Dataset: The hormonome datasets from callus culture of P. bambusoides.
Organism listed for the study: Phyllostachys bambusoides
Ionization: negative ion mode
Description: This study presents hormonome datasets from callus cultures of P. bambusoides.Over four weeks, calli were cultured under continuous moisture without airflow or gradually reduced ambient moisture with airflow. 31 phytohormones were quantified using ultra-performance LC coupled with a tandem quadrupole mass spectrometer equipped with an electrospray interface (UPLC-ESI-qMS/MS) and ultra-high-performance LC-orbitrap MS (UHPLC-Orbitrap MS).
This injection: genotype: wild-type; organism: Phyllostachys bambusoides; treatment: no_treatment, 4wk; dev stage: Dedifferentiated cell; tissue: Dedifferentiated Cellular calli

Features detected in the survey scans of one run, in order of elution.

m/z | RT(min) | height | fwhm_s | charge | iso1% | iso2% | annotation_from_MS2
291.063 | 6.06 | 9.0e3 | 4 | - | - | - |
291.135 | 6.07 | 2.2e4 | 7 | - | - | - |
289.121 | 6.10 | 2.8e3 | 3 | - | - | - |
289.057 | 6.11 | 1.3e3 | 4 | - | - | - |
291.091 | 6.13 | 1.7e5 | 9 | - | - | - |
289.112 | 6.13 | 2.0e3 | 4 | - | - | - |
289.025 | 6.15 | 3.5e3 | 4 | - | - | - |
291.181 | 6.19 | 2.0e5 | 5 | - | - | - |
291.172 | 6.19 | 6.7e4 | 4 | - | - | - |
289.166 | 6.19 | 3.7e6 | 4 | - | - | - |
291.099 | 6.32 | 1.5e4 | 9 | - | - | - |
291.164 | 6.33 | 2.8e3 | 4 | - | - | - |
291.063 | 6.33 | 2.2e3 | 7 | - | - | - |
289.075 | 6.37 | 2.0e4 | 8 | - | - | - |
289.112 | 6.37 | 4.3e3 | 8 | - | - | - |
289.061 | 6.38 | 5.6e3 | 6 | - | - | - |
291.181 | 6.39 | 1.0e5 | 7 | - | - | - |
289.103 | 6.39 | 1.4e3 | 3 | - | - | - |
289.120 | 6.42 | 3.4e4 | 5 | - | - | - |
289.179 | 6.46 | 3.7e3 | 8 | - | - | - |
289.143 | 6.47 | 1.8e3 | 4 | - | - | - |
291.091 | 6.48 | 6.6e5 | 6 | - | - | - |
289.051 | 6.48 | 5.5e3 | 7 | - | - | - |
291.053 | 6.51 | 3.6e3 | 16 | - | - | - |
289.130 | 6.51 | 2.5e5 | 6 | - | - | - |
291.123 | 6.51 | 1.2e3 | 2 | - | - | - |
290.988 | 6.52 | 1.7e3 | 3 | - | - | - |
289.104 | 6.56 | 1.8e3 | 5 | - | - | - |
289.039 | 6.57 | 4.1e3 | 6 | - | - | - |
289.050 | 6.59 | 3.7e3 | 4 | - | - | - |
291.181 | 6.60 | 9.7e4 | 4 | - | - | - |
291.108 | 6.60 | 4.0e4 | 17 | - | - | - |
289.179 | 6.62 | 5.1e3 | 10 | - | - | - |
289.143 | 6.62 | 2.1e3 | 5 | - | - | - |
289.149 | 6.63 | 5.4e3 | 11 | - | - | - |
289.183 | 6.64 | 6.0e3 | 10 | - | - | - |
289.152 | 6.65 | 4.2e3 | 5 | - | - | - |
291.009 | 6.66 | 1.3e3 | 3 | - | - | - |
289.061 | 6.67 | 7.2e3 | 8 | - | - | - |
290.988 | 6.69 | 1.5e3 | 4 | - | - | - |
288.965 | 6.69 | 6.1e3 | 6 | - | - | - |
289.038 | 6.69 | 1.4e3 | 3 | - | - | - |
291.009 | 6.70 | 1.3e3 | 3 | - | - | - |
289.084 | 6.72 | 9.7e3 | 7 | - | - | - |
289.105 | 6.73 | 2.6e3 | 9 | - | - | - |
291.053 | 6.73 | 1.5e3 | 4 | - | - | - |
289.024 | 6.74 | 4.7e3 | 3 | - | - | - |
291.118 | 6.76 | 5.9e3 | 4 | - | - | - |
291.160 | 6.77 | 2.7e3 | 22 | - | - | - |
291.009 | 6.77 | 1.1e3 | 2 | - | - | - |
289.179 | 6.77 | 3.0e3 | 4 | - | - | - |
289.183 | 6.78 | 3.8e3 | 4 | - | - | - |
289.152 | 6.79 | 2.1e3 | 5 | - | - | - |
289.112 | 6.85 | 2.6e3 | 3 | - | - | - |
289.120 | 6.86 | 1.1e4 | 9 | - | - | - |
291.096 | 6.89 | 7.9e5 | 5 | - | - | - |
291.181 | 6.91 | 1.0e5 | 4 | - | - | - |
289.182 | 6.93 | 7.2e3 | 12 | - | - | - |
291.128 | 6.94 | 4.8e3 | 5 | - | - | - |
291.054 | 6.94 | 3.6e3 | 5 | - | - | - |
289.049 | 6.95 | 2.4e3 | 9 | - | - | - |
289.180 | 6.96 | 5.2e3 | 8 | - | - | - |
291.145 | 6.97 | 1.5e5 | 8 | - | - | - |
289.104 | 6.98 | 2.6e3 | 6 | - | - | - |
289.031 | 7.01 | 1.6e3 | 3 | - | - | - |
291.181 | 7.03 | 9.9e4 | 5 | - | - | - |
289.076 | 7.04 | 2.1e5 | 6 | - | - | - |
291.135 | 7.07 | 2.4e5 | 18 | - | - | - |
289.092 | 7.10 | 2.2e5 | 5 | - | - | - |
291.109 | 7.11 | 4.8e4 | 7 | - | - | - |
291.159 | 7.15 | 2.0e3 | 5 | - | - | - |
289.050 | 7.19 | 2.2e3 | 3 | - | - | - |
291.091 | 7.19 | 9.2e4 | 7 | - | - | - |
291.145 | 7.23 | 2.9e5 | 5 | - | - | - |
289.121 | 7.24 | 7.4e3 | 4 | - | - | - |
289.051 | 7.24 | 2.1e3 | 3 | - | - | - |
291.171 | 7.26 | 4.1e4 | 5 | - | - | - |
291.099 | 7.26 | 2.3e4 | 7 | - | - | - |
289.166 | 7.27 | 2.4e6 | 5 | - | - | - |
291.051 | 7.29 | 3.5e3 | 13 | - | - | - |
291.009 | 7.29 | 1.1e3 | 4 | - | - | - |
289.103 | 7.29 | 4.2e3 | 5 | - | - | - |
289.068 | 7.32 | 2.3e3 | 3 | - | - | - |
291.196 | 7.34 | 2.0e3 | 15 | - | - | - |
289.062 | 7.37 | 1.6e4 | 23 | - | - | - |
289.084 | 7.37 | 9.9e3 | 6 | - | - | - |
289.121 | 7.38 | 1.5e4 | 5 | - | - | - |
289.130 | 7.45 | 3.3e5 | 8 | - | - | - |
291.063 | 7.46 | 2.2e3 | 3 | - | - | - |
289.112 | 7.47 | 3.5e3 | 6 | - | - | - |
289.049 | 7.48 | 3.3e3 | 5 | - | - | - |
291.125 | 7.49 | 1.6e3 | 4 | - | - | - |
137.044 | 7.52 | 1.4e3 | 6 | - | - | - |
137.049 | 7.54 | 7.0e3 | 4 | - | - | - |
137.052 | 7.54 | 6.0e3 | 4 | - | - | - |
141.092 | 7.56 | 1.2e4 | 8 | - | - | - |
136.991 | 7.59 | 4.8e3 | 7 | - | - | - |
137.036 | 7.59 | 3.4e3 | 19 | - | - | - |
137.004 | 7.64 | 2.7e3 | 10 | - | - | - |
137.097 | 7.64 | 7.3e2 | 3 | - | - | - |
137.020 | 7.67 | 3.1e4 | 7 | - | - | - |
140.986 | 7.69 | 4.8e4 | 13 | - | - | - |
141.031 | 7.71 | 3.3e3 | 22 | - | - | - |
140.994 | 7.72 | 8.1e2 | 8 | - | - | - |
137.004 | 7.73 | 3.3e3 | 23 | - | - | - |
137.097 | 7.75 | 1.3e3 | 8 | - | - | - |
136.992 | 7.78 | 4.3e3 | 17 | - | - | - |
137.029 | 7.79 | 1.1e3 | 3 | - | - | - |
140.986 | 7.79 | 5.0e4 | 9 | - | - | - |
137.024 | 7.84 | 1.8e5 | 25 | - | - | - |
141.017 | 7.85 | 4.6e4 | 20 | - | - | - |
141.050 | 7.85 | 2.6e4 | 6 | - | - | - |
137.020 | 7.87 | 2.2e3 | 3 | - | - | - |
141.092 | 7.88 | 9.1e3 | 8 | - | - | - |
137.061 | 7.88 | 4.1e3 | 2 | - | - | - |
140.994 | 7.91 | 5.3e2 | 2 | - | - | - |
136.991 | 7.94 | 3.3e3 | 5 | - | - | - |
141.043 | 7.97 | 2.7e3 | 3 | - | - | - |
136.974 | 7.97 | 9.3e2 | 5 | - | - | - |
140.994 | 7.98 | 6.4e2 | 3 | - | - | - |
141.044 | 7.98 | 3.8e3 | 2 | - | - | - |
137.097 | 8.00 | 4.2e2 | 2 | - | - | - |
141.044 | 8.00 | 6.6e3 | 5 | - | - | - |
141.039 | 8.00 | 1.2e3 | 4 | - | - | - |
141.034 | 8.00 | 1.0e3 | 2 | - | - | - |
141.031 | 8.01 | 4.9e3 | 3 | - | - | - |
137.020 | 8.02 | 1.6e3 | 4 | - | - | - |
137.036 | 8.03 | 3.4e3 | 13 | - | - | - |
141.050 | 8.04 | 9.8e5 | 7 | - | - | - |
137.061 | 8.04 | 5.3e3 | 11 | - | - | - |
136.991 | 8.07 | 3.1e3 | 3 | - | - | - |
137.043 | 8.07 | 8.7e2 | 6 | - | - | - |
140.986 | 8.07 | 4.8e4 | 7 | - | - | - |
137.029 | 8.09 | 1.3e3 | 4 | - | - | - |
137.024 | 8.11 | 2.1e5 | 16 | - | - | - | C7H5O3-
137.036 | 8.21 | 3.0e3 | 18 | - | - | - |
140.986 | 8.22 | 5.1e4 | 11 | - | - | - |
137.061 | 8.23 | 3.9e3 | 7 | - | - | - |
136.991 | 8.23 | 3.3e3 | 7 | - | - | - |
137.097 | 8.27 | 2.2e3 | 6 | - | - | - |
136.999 | 8.30 | 1.1e3 | 26 | - | - | - |
141.092 | 8.31 | 1.3e4 | 17 | - | - | - |
141.031 | 8.35 | 3.7e3 | 15 | - | - | - |
141.056 | 8.36 | 1.3e4 | 16 | - | - | - |
141.002 | 8.38 | 2.1e3 | 9 | - | - | - |
137.097 | 8.43 | 7.1e2 | 4 | - | - | - |
140.986 | 8.45 | 5.3e4 | 10 | - | - | - |
137.049 | 8.45 | 1.5e3 | 8 | - | - | - |
137.052 | 8.47 | 1.4e3 | 7 | - | - | - |
141.050 | 8.48 | 1.3e4 | 15 | - | - | - |
137.097 | 8.53 | 1.1e3 | 5 | - | - | - |
136.992 | 8.56 | 3.5e3 | 23 | - | - | - |
141.056 | 8.57 | 8.2e3 | 6 | - | - | - |
140.986 | 8.59 | 5.1e4 | 9 | - | - | - |
141.092 | 8.62 | 2.1e4 | 7 | - | - | - |
141.056 | 8.62 | 7.6e3 | 4 | - | - | - |
137.036 | 8.63 | 2.7e3 | 9 | - | - | - |
140.994 | 8.65 | 5.1e2 | 2 | - | - | - |
347.118 | 8.74 | 5.9e4 | 6 | - | - | - |
349.105 | 8.74 | 9.9e3 | 16 | - | - | - |
347.172 | 8.81 | 1.1e6 | 5 | - | - | - |
349.177 | 8.81 | 5.3e4 | 5 | - | - | - |
349.187 | 8.83 | 7.6e4 | 7 | - | - | - |
349.115 | 8.83 | 1.6e4 | 9 | - | - | - |
347.162 | 8.86 | 7.4e4 | 4 | - | - | - |
347.089 | 8.87 | 2.3e5 | 5 | - | - | - |
349.151 | 8.88 | 3.5e5 | 6 | - | - | - |
347.198 | 8.92 | 1.7e3 | 3 | - | - | - |
347.007 | 8.97 | 1.6e3 | 2 | - | - | - |
347.066 | 8.98 | 1.9e3 | 5 | - | - | - |
347.126 | 9.04 | 3.7e4 | 10 | - | - | - |
347.190 | 9.04 | 2.7e4 | 5 | - | - | - |
349.163 | 9.06 | 2.1e6 | 5 | - | - | - |
347.099 | 9.06 | 4.8e3 | 11 | - | - | - |
347.081 | 9.08 | 2.0e4 | 6 | - | - | - |
349.176 | 9.11 | 7.8e3 | 6 | - | - | - |
349.041 | 9.15 | 2.9e3 | 3 | - | - | - |
347.162 | 9.16 | 5.4e4 | 5 | - | - | - |
349.094 | 9.21 | 3.0e5 | 5 | - | - | - |
349.187 | 9.22 | 9.6e4 | 17 | - | - | - |
347.198 | 9.23 | 2.2e3 | 10 | - | - | - |
349.105 | 9.26 | 1.2e4 | 7 | - | - | - |
347.039 | 9.27 | 1.5e3 | 3 | - | - | - |
346.962 | 9.29 | 3.5e3 | 6 | - | - | - |
347.007 | 9.29 | 1.6e3 | 3 | - | - | - |
347.226 | 9.31 | 1.6e3 | 2 | - | - | - |
347.145 | 9.32 | 3.5e3 | 4 | - | - | - |
346.995 | 9.35 | 8.3e4 | 48 | - | - | - |
347.126 | 9.35 | 2.9e4 | 8 | - | - | - |
347.031 | 9.38 | 4.6e3 | 5 | - | - | - |
347.135 | 9.41 | 4.9e5 | 5 | - | - | - |
349.141 | 9.42 | 2.8e4 | 6 | - | - | - |
349.115 | 9.44 | 7.6e3 | 9 | - | - | - |
349.214 | 9.45 | 1.9e3 | 11 | - | - | - |
347.099 | 9.45 | 3.2e3 | 3 | - | - | - |
347.007 | 9.47 | 1.9e3 | 3 | - | - | - |
347.078 | 9.49 | 1.3e4 | 4 | - | - | - |
174.049 | 9.53 | 1.5e3 | 14 | - | - | - |
179.108 | 9.54 | 2.7e3 | 11 | - | - | - |
174.020 | 9.55 | 1.3e3 | 12 | - | - | - |
179.072 | 9.59 | 6.4e4 | 10 | - | - | - |
179.088 | 9.64 | 6.1e4 | 5 | - | - | - |
179.119 | 9.71 | 1.3e4 | 5 | - | - | - |
174.085 | 9.83 | 1.4e5 | 6 | - | - | - |
174.122 | 9.88 | 8.5e3 | 6 | - | - | - |
179.083 | 9.91 | 8.6e2 | 3 | - | - | - |
179.056 | 9.91 | 5.9e3 | 67 | - | - | - |
174.097 | 9.94 | 2.4e3 | 9 | - | - | - |
173.995 | 9.96 | 9.0e2 | 3 | - | - | - |
178.978 | 9.98 | 3.4e4 | 84 | - | - | - |
173.995 | 10.01 | 8.9e2 | 4 | - | - | - |
178.994 | 10.01 | 4.3e3 | 119 | - | - | - |
173.958 | 10.02 | 5.5e2 | 2 | - | - | - |
179.108 | 10.02 | 2.1e3 | 6 | - | - | - |
179.035 | 10.08 | 1.5e5 | 8 | - | - | - |
179.048 | 10.11 | 7.1e4 | 6 | - | - | - |
174.020 | 10.17 | 1.9e3 | 15 | - | - | - |
179.010 | 10.21 | 9.7e3 | 48 | - | - | - |
179.002 | 10.21 | 4.3e3 | 5 | - | - | - |
179.108 | 10.21 | 1.9e3 | 6 | - | - | - |
179.119 | 10.28 | 1.7e4 | 5 | - | - | - |
179.108 | 10.30 | 1.0e3 | 3 | - | - | - |
174.097 | 10.31 | 3.3e3 | 9 | - | - | - |
174.122 | 10.37 | 5.8e3 | 8 | - | - | - |
174.049 | 10.39 | 1.4e3 | 8 | - | - | - |
179.072 | 10.43 | 4.0e4 | 10 | - | - | - |
179.083 | 10.48 | 8.2e2 | 3 | - | - | - |
174.020 | 10.50 | 1.6e3 | 25 | - | - | - |
179.079 | 10.56 | 3.7e3 | 3 | - | - | - |
174.041 | 10.60 | 2.3e3 | 119 | - | - | - |
179.088 | 10.60 | 8.0e5 | 6 | - | - | - |
174.028 | 10.61 | 9.6e2 | 5 | - | - | - |
173.995 | 10.61 | 7.3e2 | 3 | - | - | - |
174.085 | 10.63 | 5.6e4 | 7 | - | - | - |
174.110 | 10.67 | 1.3e3 | 4 | - | - | - |
174.078 | 10.68 | 1.3e3 | 3 | - | - | - |
174.056 | 10.72 | 7.6e3 | 5 | - | - | - |
178.958 | 10.73 | 1.1e3 | 2 | - | - | - |
178.999 | 10.75 | 3.9e3 | 119 | - | - | - |
174.077 | 10.81 | 1.2e3 | 11 | - | - | - |
178.958 | 10.86 | 7.6e2 | 2 | - | - | - |
179.062 | 10.99 | 2.4e3 | 5 | - | - | - |
179.071 | 11.02 | 4.9e5 | 8 | - | - | - |
174.110 | 11.02 | 2.7e3 | 6 | - | - | - |
174.122 | 11.05 | 1.6e4 | 6 | - | - | - |
179.081 | 11.07 | 1.7e3 | 3 | - | - | - |
174.085 | 11.09 | 2.8e4 | 9 | - | - | - |
179.056 | 11.12 | 5.1e3 | 28 | - | - | - |
174.077 | 11.15 | 6.6e3 | 5 | - | - | - |
179.046 | 11.17 | 3.2e3 | 12 | - | - | - |
179.063 | 11.17 | 2.0e3 | 7 | - | - | - |
174.122 | 11.22 | 2.0e4 | 11 | - | - | - |
179.071 | 11.22 | 4.4e5 | 7 | - | - | - |
179.081 | 11.25 | 1.9e3 | 4 | - | - | - |
178.958 | 11.25 | 7.3e2 | 3 | - | - | - |
179.082 | 11.30 | 7.5e2 | 2 | - | - | - |
174.049 | 11.37 | 1.7e3 | 11 | - | - | - |
179.035 | 11.39 | 8.2e5 | 7 | - | - | - |
179.044 | 11.42 | 3.7e3 | 3 | - | - | - |
174.077 | 11.43 | 1.1e3 | 2 | - | - | - |
179.108 | 11.46 | 1.4e3 | 7 | - | - | - |
174.020 | 11.49 | 1.5e3 | 16 | - | - | - |
262.934 | 11.53 | 1.8e3 | 2 | - | - | - |
263.035 | 11.54 | 4.5e3 | 25 | - | - | - |
269.140 | 11.55 | 1.6e5 | 9 | - | - | - |
263.112 | 11.56 | 1.3e4 | 6 | - | - | - |
269.249 | 11.62 | 1.8e3 | 10 | - | - | - |
263.093 | 11.66 | 9.0e4 | 6 | - | - | - |
269.005 | 11.66 | 1.2e3 | 3 | - | - | - |
269.123 | 11.71 | 3.0e3 | 6 | - | - | - |
269.115 | 11.71 | 8.4e2 | 3 | - | - | - |
263.104 | 11.71 | 1.3e4 | 10 | - | - | - |
263.069 | 11.71 | 2.2e3 | 21 | - | - | - |
262.935 | 11.76 | 1.5e3 | 9 | - | - | - |
269.059 | 11.80 | 2.2e3 | 6 | - | - | - |
269.249 | 11.82 | 1.4e3 | 5 | - | - | - |
263.140 | 11.83 | 1.7e3 | 13 | - | - | - |
269.006 | 11.85 | 1.2e3 | 3 | - | - | - |
262.935 | 11.86 | 1.5e3 | 2 | - | - | - |
263.042 | 11.86 | 1.8e3 | 2 | - | - | - |
269.044 | 11.90 | 3.1e3 | 6 | - | - | - |
263.140 | 11.95 | 1.1e3 | 3 | - | - | - |
263.041 | 11.98 | 1.0e3 | 2 | - | - | - |
269.151 | 12.02 | 2.3e3 | 4 | - | - | - |
263.093 | 12.04 | 5.2e4 | 8 | - | - | - |
269.167 | 12.06 | 9.3e3 | 5 | - | - | - |
269.078 | 12.09 | 1.6e3 | 5 | - | - | - |
269.094 | 12.13 | 2.6e3 | 4 | - | - | - |
269.115 | 12.14 | 3.8e3 | 8 | - | - | - |
263.129 | 12.14 | 2.6e4 | 6 | - | - | - |
269.249 | 12.16 | 1.2e3 | 2 | - | - | - |
269.067 | 12.17 | 2.6e3 | 4 | - | - | - |
263.112 | 12.17 | 1.2e4 | 5 | - | - | - |
263.069 | 12.19 | 2.0e3 | 22 | - | - | - |
269.103 | 12.19 | 2.6e5 | 10 | - | - | - |
263.140 | 12.22 | 1.4e3 | 2 | - | - | - |
269.176 | 12.28 | 1.6e4 | 6 | - | - | - |
269.123 | 12.28 | 4.2e3 | 6 | - | - | - |
269.023 | 12.29 | 2.0e3 | 6 | - | - | - |
263.042 | 12.31 | 1.3e3 | 3 | - | - | - |
269.059 | 12.33 | 2.6e3 | 5 | - | - | - |
263.150 | 12.34 | 3.8e5 | 5 | - | - | - |
263.041 | 12.39 | 1.3e3 | 5 | - | - | - |
269.093 | 12.39 | 1.2e4 | 5 | - | - | - |
262.976 | 12.41 | 2.6e3 | 21 | - | - | - |
269.159 | 12.41 | 1.3e4 | 4 | - | - | - |
269.045 | 12.44 | 5.5e3 | 6 | - | - | - |
269.212 | 12.45 | 6.5e3 | 179 | - | - | - |
263.104 | 12.45 | 6.1e5 | 5 | - | - | - |
268.981 | 12.46 | 1.2e3 | 2 | - | - | - |
269.151 | 12.48 | 5.0e3 | 5 | - | - | - |
269.114 | 12.53 | 1.4e3 | 5 | - | - | - |
269.059 | 12.54 | 2.0e3 | 8 | - | - | - |
269.124 | 12.55 | 1.2e3 | 3 | - | - | - |
263.069 | 12.57 | 2.1e3 | 3 | - | - | - |
263.141 | 12.58 | 4.2e3 | 2 | - | - | - |
263.042 | 12.58 | 3.4e3 | 2 | - | - | - |
263.093 | 12.60 | 2.1e6 | 5 | - | - | - |
269.124 | 12.65 | 1.6e3 | 5 | - | - | - |
262.976 | 12.67 | 2.2e3 | 9 | - | - | - |
269.059 | 12.68 | 2.9e3 | 6 | - | - | - |
269.150 | 12.69 | 1.4e4 | 6 | - | - | - |
269.067 | 12.73 | 2.7e3 | 13 | - | - | - |
269.123 | 12.73 | 1.2e3 | 3 | - | - | - |
269.046 | 12.76 | 2.1e3 | 6 | - | - | - |
269.006 | 12.76 | 1.3e3 | 3 | - | - | - |
269.249 | 12.77 | 9.6e2 | 3 | - | - | - |
263.150 | 12.80 | 2.8e4 | 5 | - | - | - |
263.177 | 12.86 | 2.5e3 | 5 | - | - | - |
263.140 | 12.86 | 1.5e3 | 4 | - | - | - |
269.006 | 12.88 | 1.1e3 | 6 | - | - | - |
263.129 | 12.88 | 5.4e4 | 5 | - | - | - |
263.186 | 12.91 | 1.3e3 | 3 | - | - | - |
269.176 | 12.91 | 2.9e4 | 6 | - | - | - |
263.035 | 12.93 | 2.4e3 | 15 | - | - | - |
262.934 | 12.93 | 1.5e3 | 5 | - | - | - |
269.103 | 12.96 | 5.5e4 | 8 | - | - | - |
263.042 | 12.97 | 1.4e3 | 2 | - | - | - |
263.140 | 13.02 | 2.2e3 | 2 | - | - | - |
263.177 | 13.04 | 3.1e3 | 5 | - | - | - |
263.068 | 13.04 | 2.0e3 | 14 | - | - | - |
269.166 | 13.07 | 1.1e6 | 5 | - | - | - |
262.976 | 13.07 | 1.3e3 | 4 | - | - | - |
262.935 | 13.08 | 1.3e3 | 5 | - | - | - |
269.175 | 13.10 | 2.3e4 | 7 | - | - | - |
263.129 | 13.12 | 3.7e5 | 6 | - | - | - |
269.082 | 13.13 | 3.2e3 | 5 | - | - | - |
269.025 | 13.14 | 3.1e3 | 7 | - | - | - |
263.041 | 13.15 | 3.3e3 | 7 | - | - | - |
269.046 | 13.16 | 5.4e3 | 5 | - | - | - |
263.025 | 13.18 | 4.2e3 | 5 | - | - | - |
262.976 | 13.18 | 9.9e2 | 4 | - | - | - |
269.140 | 13.20 | 1.8e5 | 9 | - | - | - |
263.069 | 13.22 | 2.0e3 | 4 | - | - | - |
263.035 | 13.23 | 2.2e3 | 21 | - | - | - |
269.082 | 13.24 | 1.2e3 | 3 | - | - | - |
269.059 | 13.26 | 1.6e3 | 3 | - | - | - |
268.999 | 13.28 | 6.1e4 | 6 | - | - | - |
269.088 | 13.28 | 1.4e4 | 54 | - | - | - |
269.123 | 13.33 | 3.7e3 | 10 | - | - | - |
263.041 | 13.35 | 1.3e3 | 6 | - | - | - |
263.140 | 13.35 | 1.2e3 | 3 | - | - | - |
269.176 | 13.37 | 2.3e4 | 6 | - | - | - |
269.159 | 13.38 | 3.9e3 | 6 | - | - | - |
262.935 | 13.40 | 1.9e3 | 11 | - | - | - |
263.069 | 13.41 | 2.7e3 | 7 | - | - | - |
262.976 | 13.41 | 1.0e3 | 3 | - | - | - |
269.115 | 13.42 | 2.1e3 | 11 | - | - | - |
263.056 | 13.44 | 3.7e3 | 17 | - | - | - |
263.140 | 13.47 | 1.7e3 | 8 | - | - | - |
269.006 | 13.49 | 1.4e3 | 2 | - | - | - |
269.115 | 13.50 | 1.2e3 | 3 | - | - | - |
268.999 | 13.53 | 2.4e4 | 6 | - | - | - |
269.081 | 13.53 | 4.8e3 | 8 | - | - | - |
263.077 | 13.55 | 9.7e3 | 12 | - | - | - |
263.035 | 13.55 | 2.2e3 | 8 | - | - | - |
262.935 | 13.55 | 1.8e3 | 4 | - | - | - |
269.167 | 13.56 | 1.4e3 | 4 | - | - | - |
269.159 | 13.59 | 2.9e3 | 10 | - | - | - |
262.935 | 13.64 | 1.9e3 | 3 | - | - | - |
269.167 | 13.65 | 1.8e3 | 4 | - | - | - |
269.115 | 13.71 | 2.1e3 | 10 | - | - | - |
262.988 | 13.71 | 1.2e4 | 6 | - | - | - |
269.094 | 13.72 | 4.1e3 | 5 | - | - | - |
269.124 | 13.74 | 1.8e3 | 7 | - | - | - |
268.999 | 13.74 | 1.6e3 | 10 | - | - | - |
269.151 | 13.75 | 1.7e3 | 3 | - | - | - |
263.041 | 13.76 | 1.7e3 | 11 | - | - | - |
263.069 | 13.81 | 1.3e3 | 19 | - | - | - |
269.067 | 13.82 | 1.8e3 | 6 | - | - | - |
263.140 | 13.83 | 1.9e3 | 17 | - | - | - |
269.082 | 13.86 | 3.9e4 | 6 | - | - | - |
269.176 | 13.86 | 2.9e4 | 8 | - | - | - |
263.035 | 13.87 | 1.8e3 | 6 | - | - | - |
269.067 | 13.92 | 1.9e3 | 3 | - | - | - |
263.035 | 13.92 | 1.8e3 | 9 | - | - | - |
269.123 | 13.96 | 4.0e3 | 8 | - | - | - |
262.935 | 13.97 | 2.3e3 | 14 | - | - | - |
269.115 | 13.97 | 1.4e3 | 5 | - | - | - |
269.025 | 13.97 | 1.0e3 | 2 | - | - | - |
